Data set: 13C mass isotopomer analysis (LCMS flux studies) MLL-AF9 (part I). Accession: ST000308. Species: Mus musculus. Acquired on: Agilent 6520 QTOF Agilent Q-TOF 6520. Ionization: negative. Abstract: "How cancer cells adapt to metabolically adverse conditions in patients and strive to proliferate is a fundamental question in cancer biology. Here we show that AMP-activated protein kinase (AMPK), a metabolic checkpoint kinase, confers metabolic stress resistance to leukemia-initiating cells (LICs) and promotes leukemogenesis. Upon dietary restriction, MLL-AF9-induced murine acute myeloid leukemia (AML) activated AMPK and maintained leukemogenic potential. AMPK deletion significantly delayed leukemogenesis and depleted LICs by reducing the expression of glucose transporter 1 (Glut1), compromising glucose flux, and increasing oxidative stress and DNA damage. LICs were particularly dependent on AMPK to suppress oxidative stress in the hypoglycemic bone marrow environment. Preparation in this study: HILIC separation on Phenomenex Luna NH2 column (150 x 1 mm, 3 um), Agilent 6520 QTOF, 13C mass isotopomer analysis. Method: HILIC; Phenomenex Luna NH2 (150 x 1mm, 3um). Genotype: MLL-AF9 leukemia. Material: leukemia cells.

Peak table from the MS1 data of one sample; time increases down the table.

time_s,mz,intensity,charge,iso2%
1656,419.083,3.9e3,1,-
1656,689.489,2.1e3,-,-
1656,739.507,2.0e3,-,-
1656,601.117,1.9e3,1,-
1656,331.102,1.7e3,-,-
1656,195.031,1.6e3,-,-
1656,661.505,1.5e3,-,-
1656,405.032,1.3e3,-,-
1656,772.519,1.3e3,-,-
1656,775.538,1.2e3,1,-
1657,423.093,2.1e3,-,-
1657,673.126,2.1e3,-,-
1657,347.084,1.5e3,-,-
1657,890.496,1.4e3,-,-
1658,457.245,5.5e3,2,-
1658,734.496,3.5e3,1,-
1658,259.919,2.5e3,-,-
1658,618.121,2.2e3,-,-
1658,716.069,1.5e3,-,-
1658,504.099,1.4e3,-,-
1658,489.267,1.3e3,-,-
1659,713.061,3.8e3,1,-
1659,330.918,3.6e3,1,47
1659,471.258,3.0e3,-,-
1659,289.062,2.1e3,-,-
1659,274.050,2.0e3,-,-
1659,329.092,1.6e3,-,-
1659,260.916,1.4e3,-,-
1659,620.131,1.3e3,-,-
1660,578.123,4.0e3,-,-
1660,738.505,3.4e3,-,-
1660,671.133,2.7e3,-,-
1660,473.095,1.9e3,-,-
1660,446.227,1.4e3,-,-
1661,695.462,3.4e3,1,-
1661,257.923,3.1e3,-,-
1661,688.493,2.7e3,-,-
1661,765.526,2.0e3,-,-
1661,273.153,1.5e3,-,-
1661,753.461,1.4e3,-,-
1662,211.079,3.0e3,-,-
1662,697.437,2.4e3,-,-
1662,208.932,2.2e3,-,-
1662,195.032,1.2e3,-,-
1663,746.514,3.8e3,-,-
1663,818.472,1.4e3,-,-
1663,679.498,1.3e3,1,-
1664,613.158,4.6e3,1,39
1664,941.514,3.0e3,-,-
1664,775.544,2.0e3,-,-
1664,459.020,1.6e3,-,-
1664,483.142,1.6e3,-,-
1664,742.165,1.4e3,-,-
1664,774.515,1.2e3,-,-
1665,467.128,3.4e3,-,-
1665,621.124,1.4e3,-,-
1666,544.123,1.5e3,-,-
1667,724.491,2.6e3,-,-
1667,470.753,1.6e3,-,-
1667,743.167,1.6e3,-,-
1667,721.478,1.5e3,-,-
1667,249.972,1.2e3,-,-
1668,1141.584,1.7e3,-,-
1669,543.128,3.0e3,-,-
1669,482.170,1.6e3,-,-
1669,848.639,1.5e3,-,-
1669,483.148,1.3e3,-,-
1669,248.044,1.2e3,-,-
1670,871.566,2.1e3,-,-
1670,942.517,1.8e3,-,-
1671,779.492,1.4e3,-,-
1671,459.018,1.4e3,-,-
1672,663.193,2.1e3,-,-
1672,423.092,2.0e3,-,-
1672,790.204,1.5e3,-,-
1673,959.521,4.2e3,1,-
1673,697.447,3.0e3,-,-
1673,763.173,2.8e3,1,47
1673,945.513,2.6e3,2,-
1673,482.251,2.1e3,-,-
1673,582.087,2.0e3,-,-
1673,788.077,1.8e3,-,-
1673,527.277,1.3e3,-,-
1674,764.533,3.7e3,-,-
1674,848.554,2.7e3,-,-
1674,763.527,2.2e3,-,-
1674,585.107,1.4e3,-,-
1674,872.572,1.3e3,-,-
1675,437.265,2.4e3,-,-
1675,889.557,2.4e3,-,-
1676,849.552,3.6e3,1,-
1676,847.605,2.2e3,-,-
1676,653.483,1.4e3,-,-
1676,328.031,1.3e3,-,-
1676,486.244,1.2e3,-,-
1676,1142.085,1.2e3,-,-
1678,861.541,1.9e3,-,-
1678,776.545,1.4e3,-,-
1679,261.055,1.7e3,-,-
1679,331.105,1.3e3,-,-
1679,232.923,1.2e3,-,-
1680,697.457,3.3e3,-,-
1680,749.442,2.9e3,1,-
1680,561.254,2.3e3,-,-
1680,946.514,1.9e3,-,-
1680,752.474,1.3e3,-,-
1680,419.252,1.3e3,-,-
1681,888.570,5.5e3,-,-
1681,582.129,1.5e3,-,-
1681,458.243,1.3e3,-,-
1682,741.169,5.4e3,1,70
1682,751.457,3.0e3,-,-
1682,465.279,1.5e3,-,-
1682,745.156,1.3e3,-,-
1683,525.099,2.3e3,-,-
1683,848.549,2.1e3,-,-
1683,463.278,1.8e3,-,-
1683,853.135,1.6e3,-,-
1683,779.497,1.5e3,-,-
1683,332.912,1.2e3,-,-
1684,719.173,5.4e3,1,36
1684,541.161,4.4e3,1,-
1684,791.175,2.9e3,-,-
1684,529.078,2.4e3,-,-
1684,789.080,2.3e3,1,-
1684,503.266,1.2e3,-,-
1685,543.136,5.8e3,-,-
1685,581.097,4.4e3,-,-
1685,725.450,3.5e3,-,-
1685,794.182,1.8e3,-,-
1686,544.133,2.6e3,-,-
1686,160.841,1.6e3,-,-
1687,738.179,4.3e3,-,-
1687,297.152,3.3e3,-,-
1687,847.593,2.0e3,-,-
1687,726.444,1.5e3,-,-
1688,545.126,3.2e3,1,-
1688,753.467,1.7e3,-,-
1688,711.463,1.5e3,-,-
1688,871.565,1.4e3,-,-
1688,312.169,1.4e3,-,-
1688,407.157,1.4e3,-,-
1689,862.547,1.4e3,-,-
1690,844.493,4.4e3,1,55
1690,793.180,2.8e3,-,-
1690,779.148,2.1e3,-,-
1690,808.512,1.3e3,-,-
1691,849.560,2.7e3,-,-
1692,447.222,1.3e3,-,-
1693,860.461,1.9e3,-,-
1693,594.152,1.7e3,-,-
1693,256.235,1.5e3,-,-
1693,792.184,1.4e3,-,-
1693,458.236,1.3e3,-,-
1693,696.467,1.3e3,-,-
1694,593.158,5.5e3,-,-
1694,697.466,3.3e3,-,-
1694,861.530,1.7e3,-,-
1695,712.220,2.8e3,-,-
1695,885.550,1.7e3,-,-
1695,487.279,1.4e3,-,-
1696,733.216,5.5e3,1,42
1696,554.194,4.2e3,1,-
1696,791.193,3.5e3,-,-
1696,778.547,1.4e3,-,-
1698,801.135,1.6e3,-,-
1699,725.464,2.2e3,-,-
1699,359.116,1.3e3,-,-
1700,849.551,2.0e3,-,-
1701,861.540,1.5e3,-,-
1702,849.645,1.2e3,-,-
1703,580.079,3.6e3,-,-
1704,371.241,1.2e3,-,-
1706,739.181,4.8e3,1,-
1706,747.520,2.9e3,-,-
1706,852.167,1.4e3,-,-
1706,543.106,1.2e3,-,-
1707,463.143,3.6e3,-,-
1707,662.224,3.0e3,-,-
1707,464.144,1.9e3,-,-
1707,583.202,1.4e3,-,-
1708,466.133,3.8e3,-,-
1708,826.542,1.3e3,-,-
1708,815.190,1.3e3,-,-
1709,746.525,4.9e3,-,-
1709,392.290,3.3e3,-,-
1709,763.172,1.5e3,1,-
1709,817.180,1.2e3,-,-
1710,852.175,1.5e3,-,-
1711,850.172,5.5e3,-,-
1711,289.060,2.2e3,-,-
1711,501.259,1.3e3,-,-
1713,679.498,2.0e3,-,-
1713,653.120,1.8e3,-,-
1714,907.140,4.3e3,1,-
1714,851.171,3.6e3,-,-
1714,345.086,3.2e3,-,-
1714,329.091,1.8e3,-,-
1714,776.545,1.6e3,-,-
1714,839.558,1.5e3,-,-
